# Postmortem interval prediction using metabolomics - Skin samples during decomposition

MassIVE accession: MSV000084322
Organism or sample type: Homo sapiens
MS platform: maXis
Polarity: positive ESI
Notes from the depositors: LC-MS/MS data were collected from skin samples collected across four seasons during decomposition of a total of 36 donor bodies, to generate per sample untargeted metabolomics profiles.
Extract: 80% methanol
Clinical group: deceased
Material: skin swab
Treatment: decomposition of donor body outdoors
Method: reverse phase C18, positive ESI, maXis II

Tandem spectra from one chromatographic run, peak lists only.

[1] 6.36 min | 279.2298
m/z = 91.057 height = 21, m/z = 97.103 height = 21, m/z = 119.090 height = 19, m/z = 128.114 height = 16, m/z = 137.140 height = 16, m/z = 147.120 height = 22, m/z = 149.015 height = 25, m/z = 169.120 height = 61, m/z = 169.161 height = 16, m/z = 279.227 height = 100

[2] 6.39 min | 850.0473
m/z = 147.059 height = 12, m/z = 181.029 height = 11, m/z = 236.932 height = 11, m/z = 245.941 height = 12, m/z = 299.931 height = 14, m/z = 319.920 height = 17, m/z = 675.976 height = 13, m/z = 807.841 height = 12, m/z = 808.003 height = 100, m/z = 808.999 height = 17

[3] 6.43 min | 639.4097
m/z = 163.077 height = 55, m/z = 171.040 height = 36, m/z = 213.098 height = 43, m/z = 317.072 height = 39, m/z = 341.208 height = 100, m/z = 341.247 height = 40, m/z = 365.127 height = 51, m/z = 366.137 height = 40, m/z = 512.164 height = 38, m/z = 553.294 height = 39

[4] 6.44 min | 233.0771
m/z = 105.033 height = 14, m/z = 163.069 height = 3, m/z = 164.987 height = 3, m/z = 173.137 height = 3, m/z = 188.062 height = 4, m/z = 188.102 height = 2, m/z = 209.979 height = 1, m/z = 233.076 height = 100

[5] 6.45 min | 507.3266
m/z = 97.079 height = 3, m/z = 99.120 height = 4, m/z = 117.093 height = 3, m/z = 165.087 height = 2, m/z = 177.114 height = 5, m/z = 243.122 height = 9, m/z = 259.118 height = 3, m/z = 421.227 height = 3, m/z = 505.358 height = 3, m/z = 507.322 height = 100

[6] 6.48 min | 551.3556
m/z = 178.113 height = 22, m/z = 307.189 height = 17, m/z = 315.277 height = 22, m/z = 326.261 height = 17, m/z = 338.059 height = 17, m/z = 338.094 height = 24, m/z = 338.113 height = 29, m/z = 348.085 height = 17, m/z = 371.227 height = 25, m/z = 551.350 height = 100

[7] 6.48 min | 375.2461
m/z = 149.059 height = 15, m/z = 177.083 height = 8, m/z = 195.121 height = 8, m/z = 239.092 height = 8, m/z = 285.239 height = 7, m/z = 308.330 height = 7, m/z = 333.274 height = 8, m/z = 341.216 height = 9, m/z = 371.212 height = 8, m/z = 375.248 height = 100

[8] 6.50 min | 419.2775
m/z = 85.065 height = 15, m/z = 89.060 height = 33, m/z = 163.069 height = 100, m/z = 219.153 height = 22, m/z = 233.277 height = 16, m/z = 265.020 height = 16, m/z = 321.129 height = 19, m/z = 328.971 height = 20, m/z = 342.216 height = 19, m/z = 419.282 height = 78

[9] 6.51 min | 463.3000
m/z = 89.065 height = 12, m/z = 133.082 height = 11, m/z = 177.112 height = 32, m/z = 283.178 height = 17, m/z = 294.233 height = 12, m/z = 422.348 height = 12, m/z = 443.327 height = 16, m/z = 461.232 height = 13, m/z = 461.293 height = 17, m/z = 463.300 height = 100

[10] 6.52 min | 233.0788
m/z = 232.152 height = 9, m/z = 233.042 height = 12, m/z = 233.077 height = 100, m/z = 233.132 height = 4, m/z = 233.267 height = 2

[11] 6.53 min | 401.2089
m/z = 123.009 height = 14, m/z = 141.025 height = 16, m/z = 168.988 height = 17, m/z = 169.013 height = 63, m/z = 187.025 height = 26, m/z = 215.010 height = 17, m/z = 289.091 height = 13, m/z = 299.141 height = 22, m/z = 381.359 height = 16, m/z = 399.307 height = 100

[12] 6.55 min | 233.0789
m/z = 178.986 height = 100

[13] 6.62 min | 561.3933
m/z = 163.071 height = 14, m/z = 175.098 height = 7, m/z = 183.206 height = 9, m/z = 199.083 height = 7, m/z = 274.189 height = 6, m/z = 277.217 height = 7, m/z = 525.339 height = 9, m/z = 540.390 height = 6, m/z = 559.329 height = 7, m/z = 561.394 height = 100

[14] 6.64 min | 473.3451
m/z = 175.144 height = 2, m/z = 179.066 height = 2, m/z = 224.056 height = 2, m/z = 254.132 height = 2, m/z = 298.157 height = 3, m/z = 363.116 height = 2, m/z = 453.269 height = 2, m/z = 471.235 height = 2, m/z = 471.324 height = 3, m/z = 473.342 height = 100

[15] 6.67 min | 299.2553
m/z = 109.103 height = 14, m/z = 125.126 height = 9, m/z = 207.161 height = 8, m/z = 253.256 height = 19, m/z = 257.244 height = 12, m/z = 263.241 height = 12, m/z = 281.251 height = 15, m/z = 282.234 height = 8, m/z = 297.246 height = 10, m/z = 299.254 height = 100

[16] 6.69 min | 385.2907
m/z = 89.061 height = 100, m/z = 125.104 height = 96, m/z = 133.085 height = 67, m/z = 184.044 height = 66, m/z = 233.059 height = 50, m/z = 240.155 height = 51, m/z = 321.096 height = 59, m/z = 323.098 height = 83, m/z = 367.229 height = 51, m/z = 383.244 height = 74

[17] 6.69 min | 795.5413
m/z = 193.127 height = 4, m/z = 349.122 height = 3, m/z = 433.263 height = 4, m/z = 465.306 height = 3, m/z = 477.339 height = 3, m/z = 501.250 height = 6, m/z = 523.327 height = 3, m/z = 609.359 height = 3, m/z = 707.472 height = 3, m/z = 795.541 height = 100

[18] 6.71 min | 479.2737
m/z = 136.998 height = 17, m/z = 219.005 height = 100, m/z = 237.013 height = 10, m/z = 249.128 height = 10, m/z = 275.065 height = 15, m/z = 349.142 height = 28, m/z = 405.209 height = 22, m/z = 423.209 height = 14, m/z = 465.380 height = 11, m/z = 479.276 height = 77

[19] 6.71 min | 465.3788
m/z = 85.071 height = 19, m/z = 85.102 height = 19, m/z = 89.056 height = 30, m/z = 114.133 height = 20, m/z = 133.088 height = 64, m/z = 167.099 height = 17, m/z = 177.107 height = 56, m/z = 283.156 height = 28, m/z = 283.180 height = 95, m/z = 465.372 height = 100

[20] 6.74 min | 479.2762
m/z = 136.999 height = 46, m/z = 218.976 height = 37, m/z = 219.008 height = 59, m/z = 249.138 height = 34, m/z = 275.073 height = 29, m/z = 301.218 height = 24, m/z = 349.131 height = 83, m/z = 423.218 height = 41, m/z = 465.348 height = 32, m/z = 465.381 height = 100

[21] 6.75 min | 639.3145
m/z = 177.109 height = 6, m/z = 325.197 height = 100, m/z = 326.195 height = 23, m/z = 337.104 height = 82, m/z = 338.068 height = 6, m/z = 338.113 height = 17, m/z = 339.111 height = 5, m/z = 343.227 height = 5, m/z = 459.272 height = 5

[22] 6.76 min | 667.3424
m/z = 325.198 height = 89, m/z = 326.200 height = 10, m/z = 365.133 height = 100, m/z = 366.132 height = 35, m/z = 369.256 height = 8, m/z = 663.435 height = 9, m/z = 664.468 height = 48, m/z = 665.383 height = 8, m/z = 665.456 height = 16, m/z = 665.484 height = 17

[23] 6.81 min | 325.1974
m/z = 159.118 height = 3, m/z = 186.214 height = 3, m/z = 204.027 height = 4, m/z = 221.041 height = 4, m/z = 269.138 height = 4, m/z = 285.288 height = 4, m/z = 297.171 height = 3, m/z = 307.267 height = 4, m/z = 323.253 height = 4, m/z = 325.194 height = 100

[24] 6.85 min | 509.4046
m/z = 133.065 height = 62, m/z = 133.084 height = 66, m/z = 177.086 height = 28, m/z = 177.110 height = 42, m/z = 183.204 height = 55, m/z = 239.146 height = 34, m/z = 271.265 height = 74, m/z = 315.291 height = 42, m/z = 327.203 height = 87, m/z = 509.398 height = 100

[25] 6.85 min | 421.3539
m/z = 100.121 height = 23, m/z = 133.089 height = 35, m/z = 153.001 height = 22, m/z = 177.102 height = 22, m/z = 180.993 height = 78, m/z = 215.024 height = 21, m/z = 239.149 height = 100, m/z = 240.142 height = 30, m/z = 293.105 height = 35, m/z = 331.190 height = 22

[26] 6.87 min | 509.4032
m/z = 89.061 height = 17, m/z = 133.086 height = 49, m/z = 177.113 height = 46, m/z = 239.149 height = 28, m/z = 271.260 height = 24, m/z = 309.190 height = 21, m/z = 315.263 height = 27, m/z = 327.207 height = 84, m/z = 507.356 height = 16, m/z = 509.398 height = 100

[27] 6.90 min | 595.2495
m/z = 133.084 height = 8, m/z = 199.101 height = 9, m/z = 375.144 height = 9, m/z = 376.133 height = 13, m/z = 415.235 height = 8, m/z = 473.201 height = 8, m/z = 473.244 height = 8, m/z = 474.228 height = 9, m/z = 551.336 height = 12, m/z = 595.251 height = 100

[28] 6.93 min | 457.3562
m/z = 141.154 height = 12, m/z = 149.059 height = 13, m/z = 170.104 height = 11, m/z = 197.037 height = 14, m/z = 207.179 height = 16, m/z = 209.022 height = 12, m/z = 265.195 height = 12, m/z = 271.085 height = 16, m/z = 301.221 height = 12, m/z = 457.360 height = 100

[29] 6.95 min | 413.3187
m/z = 96.091 height = 10, m/z = 159.108 height = 7, m/z = 187.097 height = 8, m/z = 201.055 height = 10, m/z = 234.088 height = 11, m/z = 307.167 height = 8, m/z = 335.158 height = 10, m/z = 346.266 height = 8, m/z = 411.319 height = 10, m/z = 413.316 height = 100

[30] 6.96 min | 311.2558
m/z = 125.093 height = 9, m/z = 163.129 height = 5, m/z = 182.975 height = 5, m/z = 195.171 height = 7, m/z = 226.135 height = 6, m/z = 251.231 height = 7, m/z = 283.066 height = 5, m/z = 293.212 height = 4, m/z = 309.228 height = 5, m/z = 311.254 height = 100

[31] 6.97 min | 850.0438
m/z = 319.922 height = 13, m/z = 340.899 height = 11, m/z = 380.305 height = 22, m/z = 497.201 height = 12, m/z = 498.277 height = 12, m/z = 563.945 height = 12, m/z = 675.930 height = 13, m/z = 807.907 height = 17, m/z = 808.006 height = 100, m/z = 809.007 height = 24

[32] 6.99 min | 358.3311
m/z = 163.073 height = 65, m/z = 193.071 height = 20, m/z = 282.284 height = 100, m/z = 283.247 height = 23, m/z = 304.195 height = 20, m/z = 340.297 height = 16, m/z = 340.349 height = 26, m/z = 356.261 height = 20, m/z = 356.297 height = 32, m/z = 358.333 height = 57

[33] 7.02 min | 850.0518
m/z = 254.965 height = 12, m/z = 299.915 height = 16, m/z = 462.984 height = 13, m/z = 533.301 height = 12, m/z = 543.931 height = 18, m/z = 676.009 height = 19, m/z = 808.002 height = 100, m/z = 809.017 height = 14, m/z = 847.508 height = 15, m/z = 850.050 height = 54

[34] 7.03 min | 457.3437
m/z = 88.041 height = 7, m/z = 159.068 height = 8, m/z = 160.103 height = 7, m/z = 171.099 height = 6, m/z = 183.138 height = 5, m/z = 227.060 height = 7, m/z = 341.242 height = 6, m/z = 403.279 height = 5, m/z = 441.295 height = 6, m/z = 457.350 height = 100

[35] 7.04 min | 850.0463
m/z = 205.088 height = 11, m/z = 205.105 height = 12, m/z = 235.076 height = 14, m/z = 397.234 height = 11, m/z = 421.189 height = 12, m/z = 425.177 height = 12, m/z = 807.909 height = 16, m/z = 808.001 height = 100, m/z = 809.008 height = 20, m/z = 850.043 height = 32

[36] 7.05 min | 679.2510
m/z = 337.105 height = 61, m/z = 338.110 height = 11, m/z = 365.060 height = 5, m/z = 365.135 height = 100, m/z = 366.138 height = 22, m/z = 677.450 height = 11, m/z = 677.488 height = 11

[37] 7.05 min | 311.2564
m/z = 157.126 height = 15, m/z = 164.155 height = 15, m/z = 193.165 height = 9, m/z = 209.121 height = 21, m/z = 227.208 height = 16, m/z = 228.956 height = 10, m/z = 275.216 height = 13, m/z = 293.197 height = 11, m/z = 309.172 height = 11, m/z = 311.254 height = 100

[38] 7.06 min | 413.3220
m/z = 111.074 height = 7, m/z = 130.039 height = 7, m/z = 148.059 height = 14, m/z = 199.152 height = 10, m/z = 201.129 height = 7, m/z = 211.199 height = 8, m/z = 227.177 height = 9, m/z = 273.162 height = 8, m/z = 381.236 height = 8, m/z = 413.318 height = 100

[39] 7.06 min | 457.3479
m/z = 133.031 height = 7, m/z = 144.045 height = 8, m/z = 149.048 height = 9, m/z = 249.118 height = 10, m/z = 265.163 height = 8, m/z = 325.279 height = 8, m/z = 327.040 height = 9, m/z = 417.224 height = 8, m/z = 455.310 height = 9, m/z = 457.348 height = 100

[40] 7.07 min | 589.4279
m/z = 197.133 height = 6, m/z = 233.070 height = 5, m/z = 247.253 height = 8, m/z = 307.170 height = 6, m/z = 315.145 height = 5, m/z = 409.352 height = 16, m/z = 415.221 height = 7, m/z = 482.190 height = 5, m/z = 488.314 height = 6, m/z = 589.430 height = 100

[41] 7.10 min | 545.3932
m/z = 117.086 height = 9, m/z = 179.037 height = 7, m/z = 233.186 height = 9, m/z = 292.223 height = 7, m/z = 313.135 height = 8, m/z = 337.073 height = 27, m/z = 337.099 height = 35, m/z = 338.106 height = 14, m/z = 543.400 height = 7, m/z = 545.399 height = 100

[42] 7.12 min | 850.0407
m/z = 319.903 height = 16, m/z = 321.130 height = 20, m/z = 431.928 height = 22, m/z = 543.964 height = 19, m/z = 576.312 height = 16, m/z = 675.992 height = 27, m/z = 807.974 height = 100, m/z = 808.001 height = 100, m/z = 809.036 height = 19, m/z = 850.044 height = 65

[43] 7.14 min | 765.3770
m/z = 337.103 height = 46, m/z = 338.108 height = 19, m/z = 451.150 height = 7, m/z = 451.264 height = 100, m/z = 452.209 height = 8, m/z = 452.271 height = 34, m/z = 453.275 height = 7

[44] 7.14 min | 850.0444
m/z = 220.131 height = 13, m/z = 354.235 height = 16, m/z = 366.024 height = 15, m/z = 431.928 height = 12, m/z = 573.257 height = 13, m/z = 675.969 height = 24, m/z = 759.540 height = 13, m/z = 808.005 height = 100, m/z = 808.994 height = 14, m/z = 809.023 height = 17

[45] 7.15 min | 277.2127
m/z = 91.053 height = 17, m/z = 163.145 height = 23, m/z = 171.115 height = 15, m/z = 191.088 height = 12, m/z = 213.027 height = 13, m/z = 277.210 height = 100

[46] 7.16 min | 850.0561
m/z = 207.146 height = 13, m/z = 228.917 height = 15, m/z = 267.997 height = 15, m/z = 463.305 height = 15, m/z = 516.259 height = 15, m/z = 675.949 height = 16, m/z = 808.012 height = 100, m/z = 808.967 height = 15, m/z = 809.005 height = 15, m/z = 833.499 height = 14

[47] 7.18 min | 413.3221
m/z = 155.089 height = 14, m/z = 189.136 height = 11, m/z = 271.212 height = 11, m/z = 285.254 height = 12, m/z = 377.276 height = 11, m/z = 379.336 height = 10, m/z = 393.331 height = 12, m/z = 411.334 height = 14, m/z = 411.369 height = 16, m/z = 413.318 height = 100

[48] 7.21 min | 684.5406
m/z = 97.095 height = 25, m/z = 133.065 height = 23, m/z = 240.032 height = 21, m/z = 337.106 height = 24, m/z = 338.100 height = 29, m/z = 353.265 height = 100, m/z = 365.108 height = 33, m/z = 395.319 height = 29, m/z = 681.473 height = 42, m/z = 682.402 height = 22

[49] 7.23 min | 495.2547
m/z = 182.057 height = 7, m/z = 327.074 height = 12, m/z = 383.126 height = 11, m/z = 384.137 height = 14, m/z = 439.111 height = 7, m/z = 439.177 height = 34, m/z = 451.302 height = 6, m/z = 479.392 height = 6, m/z = 493.339 height = 11, m/z = 495.250 height = 100

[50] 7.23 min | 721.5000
m/z = 117.090 height = 20, m/z = 201.149 height = 18, m/z = 267.189 height = 15, m/z = 307.246 height = 17, m/z = 323.235 height = 21, m/z = 366.137 height = 17, m/z = 479.275 height = 17, m/z = 541.358 height = 29, m/z = 549.387 height = 16, m/z = 721.500 height = 100

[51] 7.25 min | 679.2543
m/z = 337.103 height = 38, m/z = 338.107 height = 10, m/z = 365.136 height = 100, m/z = 366.138 height = 22, m/z = 677.345 height = 5, m/z = 677.481 height = 45

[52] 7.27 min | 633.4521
m/z = 292.093 height = 3, m/z = 336.219 height = 3, m/z = 337.107 height = 8, m/z = 355.284 height = 3, m/z = 389.254 height = 4, m/z = 426.334 height = 3, m/z = 631.329 height = 5, m/z = 631.396 height = 8, m/z = 631.445 height = 6, m/z = 633.455 height = 100

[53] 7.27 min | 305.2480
m/z = 81.073 height = 32, m/z = 123.076 height = 22, m/z = 135.112 height = 22, m/z = 145.081 height = 26, m/z = 154.089 height = 19, m/z = 161.098 height = 33, m/z = 175.138 height = 18, m/z = 189.170 height = 20, m/z = 261.234 height = 19, m/z = 305.252 height = 100

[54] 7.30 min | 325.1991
m/z = 191.168 height = 10, m/z = 195.168 height = 9, m/z = 251.066 height = 9, m/z = 262.283 height = 8, m/z = 265.243 height = 10, m/z = 277.191 height = 11, m/z = 281.283 height = 6, m/z = 289.286 height = 9, m/z = 308.307 height = 7, m/z = 325.195 height = 100

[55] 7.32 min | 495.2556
m/z = 133.091 height = 6, m/z = 217.085 height = 5, m/z = 383.123 height = 6, m/z = 441.210 height = 20, m/z = 442.221 height = 7, m/z = 476.378 height = 9, m/z = 480.417 height = 9, m/z = 493.322 height = 6, m/z = 493.361 height = 6, m/z = 495.258 height = 100

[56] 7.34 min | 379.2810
m/z = 97.104 height = 11, m/z = 163.076 height = 14, m/z = 236.915 height = 10, m/z = 296.286 height = 8, m/z = 319.234 height = 9, m/z = 335.169 height = 7, m/z = 343.223 height = 10, m/z = 363.213 height = 17, m/z = 377.191 height = 13, m/z = 379.277 height = 100

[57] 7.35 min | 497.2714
m/z = 117.093 height = 15, m/z = 135.047 height = 15, m/z = 184.080 height = 21, m/z = 255.199 height = 15, m/z = 297.070 height = 15, m/z = 365.191 height = 31, m/z = 441.218 height = 21, m/z = 495.262 height = 33, m/z = 495.348 height = 21, m/z = 497.272 height = 100

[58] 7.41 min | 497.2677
m/z = 176.114 height = 10, m/z = 191.172 height = 11, m/z = 227.095 height = 10, m/z = 227.124 height = 18, m/z = 295.216 height = 11, m/z = 441.200 height = 10, m/z = 442.210 height = 9, m/z = 457.332 height = 23, m/z = 495.238 height = 14, m/z = 497.269 height = 100

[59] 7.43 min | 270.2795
m/z = 97.066 height = 97, m/z = 125.097 height = 75, m/z = 153.110 height = 100, m/z = 163.154 height = 75, m/z = 169.085 height = 75, m/z = 207.144 height = 100, m/z = 209.215 height = 58, m/z = 229.197 height = 60, m/z = 233.207 height = 90, m/z = 234.242 height = 87

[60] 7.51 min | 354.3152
m/z = 177.137 height = 22, m/z = 187.110 height = 23, m/z = 254.852 height = 21, m/z = 265.260 height = 23, m/z = 331.250 height = 23, m/z = 331.306 height = 68, m/z = 332.299 height = 21, m/z = 335.300 height = 36, m/z = 352.272 height = 21, m/z = 354.316 height = 100

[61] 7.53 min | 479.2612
m/z = 91.059 height = 81, m/z = 151.114 height = 56, m/z = 163.076 height = 100, m/z = 189.175 height = 97, m/z = 209.082 height = 58, m/z = 243.038 height = 82, m/z = 319.265 height = 66, m/z = 414.330 height = 55, m/z = 423.201 height = 67, m/z = 461.266 height = 90

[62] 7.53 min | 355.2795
m/z = 113.077 height = 10, m/z = 117.078 height = 11, m/z = 147.037 height = 13, m/z = 293.255 height = 10, m/z = 313.287 height = 10, m/z = 331.301 height = 17, m/z = 332.292 height = 10, m/z = 333.290 height = 9, m/z = 353.150 height = 8, m/z = 355.278 height = 100

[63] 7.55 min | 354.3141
m/z = 99.044 height = 13, m/z = 116.109 height = 16, m/z = 122.879 height = 12, m/z = 131.088 height = 12, m/z = 241.193 height = 12, m/z = 246.231 height = 16, m/z = 331.271 height = 29, m/z = 331.303 height = 100, m/z = 332.306 height = 23, m/z = 354.316 height = 49

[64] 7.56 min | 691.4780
m/z = 143.069 height = 100, m/z = 338.102 height = 85, m/z = 362.240 height = 88, m/z = 370.353 height = 78, m/z = 379.249 height = 81, m/z = 380.914 height = 73, m/z = 423.282 height = 95, m/z = 468.298 height = 73, m/z = 510.424 height = 95, m/z = 644.396 height = 76

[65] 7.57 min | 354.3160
m/z = 145.108 height = 39, m/z = 147.083 height = 33, m/z = 184.069 height = 57, m/z = 221.190 height = 33, m/z = 256.240 height = 37, m/z = 275.284 height = 33, m/z = 331.302 height = 64, m/z = 349.277 height = 28, m/z = 352.193 height = 31, m/z = 354.316 height = 100

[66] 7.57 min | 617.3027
m/z = 179.065 height = 7, m/z = 259.027 height = 20, m/z = 269.111 height = 8, m/z = 269.146 height = 8, m/z = 315.099 height = 14, m/z = 331.094 height = 6, m/z = 561.253 height = 8, m/z = 615.391 height = 9, m/z = 615.435 height = 10, m/z = 617.303 height = 100

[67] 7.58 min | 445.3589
m/z = 257.186 height = 32, m/z = 259.035 height = 30, m/z = 356.319 height = 30, m/z = 411.350 height = 52, m/z = 412.344 height = 32, m/z = 427.368 height = 52, m/z = 429.327 height = 38, m/z = 429.368 height = 100, m/z = 430.365 height = 34, m/z = 445.365 height = 48

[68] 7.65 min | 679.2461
m/z = 309.278 height = 12, m/z = 335.185 height = 4, m/z = 337.104 height = 65, m/z = 338.100 height = 11, m/z = 339.113 height = 6, m/z = 365.137 height = 100, m/z = 366.140 height = 28, m/z = 367.146 height = 6, m/z = 670.162 height = 6, m/z = 677.424 height = 5

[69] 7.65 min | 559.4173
m/z = 215.028 height = 20, m/z = 236.101 height = 22, m/z = 242.092 height = 23, m/z = 261.132 height = 29, m/z = 301.212 height = 18, m/z = 347.245 height = 16, m/z = 524.378 height = 17, m/z = 557.355 height = 17, m/z = 557.411 height = 17, m/z = 559.416 height = 100

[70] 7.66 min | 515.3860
m/z = 93.053 height = 5, m/z = 103.080 height = 3, m/z = 191.171 height = 4, m/z = 257.250 height = 3, m/z = 263.154 height = 3, m/z = 453.339 height = 7, m/z = 462.359 height = 4, m/z = 473.303 height = 3, m/z = 513.332 height = 8, m/z = 515.389 height = 100

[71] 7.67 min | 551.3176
m/z = 113.099 height = 76, m/z = 176.123 height = 67, m/z = 261.178 height = 100, m/z = 265.132 height = 69, m/z = 309.132 height = 96, m/z = 349.211 height = 90, m/z = 381.274 height = 73, m/z = 450.233 height = 70, m/z = 536.351 height = 81, m/z = 549.353 height = 72

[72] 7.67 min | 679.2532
m/z = 309.279 height = 5, m/z = 337.049 height = 9, m/z = 337.102 height = 64, m/z = 338.070 height = 7, m/z = 338.111 height = 12, m/z = 365.029 height = 5, m/z = 365.133 height = 100, m/z = 366.140 height = 33, m/z = 367.143 height = 5, m/z = 393.273 height = 4

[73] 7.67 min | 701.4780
m/z = 123.080 height = 13, m/z = 184.038 height = 21, m/z = 184.076 height = 43, m/z = 333.247 height = 17, m/z = 357.241 height = 13, m/z = 367.316 height = 14, m/z = 441.360 height = 13, m/z = 443.318 height = 14, m/z = 541.343 height = 15, m/z = 701.486 height = 100

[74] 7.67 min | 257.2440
m/z = 85.101 height = 16, m/z = 201.187 height = 100, m/z = 212.180 height = 29

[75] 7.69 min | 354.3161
m/z = 85.050 height = 19, m/z = 131.090 height = 20, m/z = 255.175 height = 20, m/z = 275.253 height = 25, m/z = 309.336 height = 22, m/z = 331.301 height = 100, m/z = 332.290 height = 20, m/z = 333.243 height = 40, m/z = 334.208 height = 28, m/z = 349.284 height = 31

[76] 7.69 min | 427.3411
m/z = 97.101 height = 1, m/z = 183.000 height = 3, m/z = 351.257 height = 2, m/z = 380.363 height = 2, m/z = 386.031 height = 2, m/z = 407.357 height = 2, m/z = 410.338 height = 1, m/z = 411.322 height = 2, m/z = 425.303 height = 2, m/z = 427.337 height = 100

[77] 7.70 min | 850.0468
m/z = 195.069 height = 9, m/z = 243.950 height = 10, m/z = 325.191 height = 9, m/z = 431.958 height = 12, m/z = 543.959 height = 12, m/z = 675.991 height = 15, m/z = 808.003 height = 100, m/z = 809.012 height = 16, m/z = 847.204 height = 11, m/z = 850.044 height = 31

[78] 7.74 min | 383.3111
m/z = 102.088 height = 15, m/z = 121.033 height = 18, m/z = 172.990 height = 20, m/z = 191.012 height = 15, m/z = 205.082 height = 15, m/z = 223.076 height = 14, m/z = 337.263 height = 14, m/z = 338.346 height = 37, m/z = 368.306 height = 14, m/z = 383.311 height = 100

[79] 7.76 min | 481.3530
m/z = 107.083 height = 6, m/z = 179.095 height = 6, m/z = 189.113 height = 6, m/z = 195.102 height = 9, m/z = 196.106 height = 7, m/z = 219.109 height = 8, m/z = 239.145 height = 7, m/z = 267.138 height = 7, m/z = 479.333 height = 12, m/z = 481.353 height = 100

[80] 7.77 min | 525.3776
m/z = 124.123 height = 12, m/z = 195.123 height = 11, m/z = 245.188 height = 10, m/z = 290.173 height = 18, m/z = 395.265 height = 13, m/z = 469.257 height = 10, m/z = 487.415 height = 11, m/z = 521.666 height = 11, m/z = 523.364 height = 100, m/z = 525.377 height = 45

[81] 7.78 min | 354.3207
m/z = 97.067 height = 59, m/z = 97.105 height = 48, m/z = 101.036 height = 69, m/z = 174.971 height = 62, m/z = 254.258 height = 47, m/z = 313.293 height = 89, m/z = 331.214 height = 46, m/z = 331.280 height = 71, m/z = 331.311 height = 100, m/z = 349.329 height = 44

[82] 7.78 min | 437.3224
m/z = 125.105 height = 12, m/z = 171.130 height = 18, m/z = 273.157 height = 16, m/z = 311.279 height = 16, m/z = 355.275 height = 13, m/z = 400.308 height = 12, m/z = 418.399 height = 12, m/z = 435.263 height = 14, m/z = 435.334 height = 15, m/z = 437.326 height = 100

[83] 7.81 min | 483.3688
m/z = 97.096 height = 15, m/z = 107.093 height = 18, m/z = 135.121 height = 16, m/z = 172.107 height = 12, m/z = 189.110 height = 24, m/z = 227.133 height = 20, m/z = 359.261 height = 16, m/z = 480.403 height = 18, m/z = 481.293 height = 32, m/z = 483.375 height = 100

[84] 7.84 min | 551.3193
m/z = 195.097 height = 23, m/z = 227.094 height = 18, m/z = 328.319 height = 15, m/z = 405.271 height = 15, m/z = 449.238 height = 12, m/z = 477.204 height = 12, m/z = 495.254 height = 17, m/z = 535.335 height = 14, m/z = 549.380 height = 25, m/z = 551.312 height = 100

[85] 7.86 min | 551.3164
m/z = 165.101 height = 7, m/z = 237.152 height = 5, m/z = 253.133 height = 5, m/z = 268.920 height = 6, m/z = 377.193 height = 6, m/z = 421.183 height = 7, m/z = 449.244 height = 9, m/z = 495.253 height = 8, m/z = 549.376 height = 16, m/z = 551.310 height = 100

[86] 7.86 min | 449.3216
m/z = 166.921 height = 9, m/z = 171.094 height = 9, m/z = 213.134 height = 9, m/z = 232.141 height = 9, m/z = 291.199 height = 14, m/z = 304.225 height = 12, m/z = 429.371 height = 10, m/z = 438.128 height = 10, m/z = 447.257 height = 14, m/z = 449.322 height = 100

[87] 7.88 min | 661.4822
m/z = 87.050 height = 3, m/z = 233.177 height = 4, m/z = 314.986 height = 4, m/z = 317.123 height = 3, m/z = 334.180 height = 4, m/z = 337.075 height = 3, m/z = 389.253 height = 3, m/z = 399.187 height = 3, m/z = 447.290 height = 3, m/z = 661.477 height = 100

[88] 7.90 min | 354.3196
m/z = 97.101 height = 17, m/z = 113.042 height = 18, m/z = 151.991 height = 27, m/z = 201.169 height = 18, m/z = 264.215 height = 19, m/z = 269.222 height = 20, m/z = 278.197 height = 17, m/z = 313.293 height = 17, m/z = 331.302 height = 100, m/z = 332.315 height = 31

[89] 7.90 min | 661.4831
m/z = 157.128 height = 10, m/z = 212.138 height = 12, m/z = 307.092 height = 10, m/z = 380.214 height = 13, m/z = 439.194 height = 10, m/z = 445.276 height = 10, m/z = 449.323 height = 14, m/z = 659.362 height = 11, m/z = 659.465 height = 12, m/z = 661.480 height = 100

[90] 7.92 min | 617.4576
m/z = 137.124 height = 6, m/z = 205.200 height = 5, m/z = 227.123 height = 4, m/z = 246.135 height = 5, m/z = 255.165 height = 6, m/z = 267.135 height = 4, m/z = 323.175 height = 5, m/z = 377.290 height = 4, m/z = 615.426 height = 5, m/z = 617.459 height = 100

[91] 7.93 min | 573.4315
m/z = 231.191 height = 1, m/z = 233.133 height = 1, m/z = 261.114 height = 2, m/z = 293.158 height = 1, m/z = 337.059 height = 1, m/z = 365.143 height = 2, m/z = 438.227 height = 1, m/z = 455.361 height = 2, m/z = 570.573 height = 1, m/z = 573.432 height = 100

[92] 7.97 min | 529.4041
m/z = 95.080 height = 2, m/z = 173.930 height = 2, m/z = 239.061 height = 2, m/z = 247.163 height = 2, m/z = 323.230 height = 2, m/z = 407.337 height = 2, m/z = 439.358 height = 2, m/z = 467.343 height = 2, m/z = 509.444 height = 2, m/z = 529.408 height = 100

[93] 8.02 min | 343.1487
m/z = 99.004 height = 12, m/z = 105.034 height = 8, m/z = 106.040 height = 13, m/z = 123.114 height = 13, m/z = 125.122 height = 10, m/z = 162.132 height = 9, m/z = 163.076 height = 100, m/z = 164.079 height = 20, m/z = 165.086 height = 9, m/z = 327.285 height = 8

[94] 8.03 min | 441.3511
m/z = 235.167 height = 7, m/z = 244.158 height = 9, m/z = 249.135 height = 10, m/z = 265.291 height = 10, m/z = 307.266 height = 8, m/z = 315.275 height = 8, m/z = 404.204 height = 8, m/z = 425.393 height = 12, m/z = 439.321 height = 10, m/z = 441.354 height = 100

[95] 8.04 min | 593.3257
m/z = 267.217 height = 14, m/z = 283.251 height = 14, m/z = 316.188 height = 15, m/z = 361.116 height = 14, m/z = 375.065 height = 14, m/z = 539.297 height = 16, m/z = 577.497 height = 23, m/z = 578.412 height = 16, m/z = 591.384 height = 16, m/z = 593.328 height = 100

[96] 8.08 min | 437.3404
m/z = 143.063 height = 3, m/z = 191.183 height = 3, m/z = 211.116 height = 3, m/z = 215.179 height = 2, m/z = 256.094 height = 3, m/z = 268.036 height = 3, m/z = 274.191 height = 3, m/z = 281.139 height = 2, m/z = 419.305 height = 5, m/z = 437.339 height = 100

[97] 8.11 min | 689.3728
m/z = 280.173 height = 30, m/z = 309.285 height = 27, m/z = 321.128 height = 27, m/z = 383.295 height = 29, m/z = 479.221 height = 49, m/z = 479.258 height = 41, m/z = 480.258 height = 35, m/z = 488.345 height = 27, m/z = 497.273 height = 100, m/z = 564.860 height = 28

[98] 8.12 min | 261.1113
m/z = 151.148 height = 100

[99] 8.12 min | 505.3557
m/z = 171.016 height = 83, m/z = 177.084 height = 72, m/z = 196.134 height = 91, m/z = 219.165 height = 88, m/z = 222.197 height = 100, m/z = 235.099 height = 95, m/z = 271.154 height = 69, m/z = 463.341 height = 73, m/z = 465.359 height = 78, m/z = 503.331 height = 94

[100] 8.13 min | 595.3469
m/z = 159.026 height = 26, m/z = 190.124 height = 19, m/z = 195.105 height = 19, m/z = 231.208 height = 19, m/z = 237.146 height = 23, m/z = 252.175 height = 25, m/z = 266.240 height = 23, m/z = 283.158 height = 22, m/z = 521.243 height = 27, m/z = 595.353 height = 100
